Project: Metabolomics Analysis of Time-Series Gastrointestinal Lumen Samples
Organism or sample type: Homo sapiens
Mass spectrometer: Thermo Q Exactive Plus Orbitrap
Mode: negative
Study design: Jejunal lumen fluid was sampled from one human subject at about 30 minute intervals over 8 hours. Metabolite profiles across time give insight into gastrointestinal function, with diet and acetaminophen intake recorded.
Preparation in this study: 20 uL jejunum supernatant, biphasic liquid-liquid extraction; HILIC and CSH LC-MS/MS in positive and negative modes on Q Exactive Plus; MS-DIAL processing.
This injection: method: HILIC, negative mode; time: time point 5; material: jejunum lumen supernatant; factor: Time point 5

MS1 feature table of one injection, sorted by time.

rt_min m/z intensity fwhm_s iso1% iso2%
8.80 535.150 9.3e4 5 - -
8.81 509.171 9.2e4 3 - -
8.82 286.188 1.7e5 3 - -
8.82 131.045 7.3e5 1 - -
8.83 134.063 3.3e5 1 - -
8.84 114.018 2.5e5 1 - -
8.85 133.008 5.2e5 7 - -
8.85 285.081 1.5e5 2 - -
8.85 199.032 1.3e5 2 - -
8.85 379.081 8.9e4 2 - -
8.85 134.063 8.6e5 3 5 -
8.85 101.023 5.7e5 9 7 -
8.85 114.018 4.4e5 3 - -
8.85 132.048 3.6e5 3 - -
8.85 111.007 3.0e5 7 - -
8.85 507.155 2.5e5 14 20 -
8.85 221.065 1.8e5 4 - -
8.85 476.180 1.4e5 2 - -
8.86 342.111 2.4e5 4 20 -
8.86 353.071 2.4e5 7 17 -
8.86 95.023 1.4e5 3 - -
8.86 357.250 1.1e5 3 - -
8.86 73.028 1.1e5 12 - -
8.87 132.059 9.0e4 2 - -
8.88 132.984 4.8e5 4 - -
8.88 133.065 1.6e5 2 - -
8.88 258.181 1.3e5 3 - -
8.88 493.193 7.1e5 3 19 -
8.88 71.012 6.3e5 3 - -
8.88 148.057 5.4e5 3 - -
8.88 150.069 5.2e5 3 - -
8.88 133.007 4.8e5 15 - -
8.88 131.052 3.8e5 2 - -
8.88 107.086 2.5e5 3 - -
8.88 288.119 1.9e5 3 - -
8.88 323.027 1.1e5 6 - -
8.88 558.213 9.2e4 2 - -
8.89 488.161 6.0e5 2 14 -
8.89 133.040 5.4e5 3 - -
8.89 128.034 3.1e5 3 - -
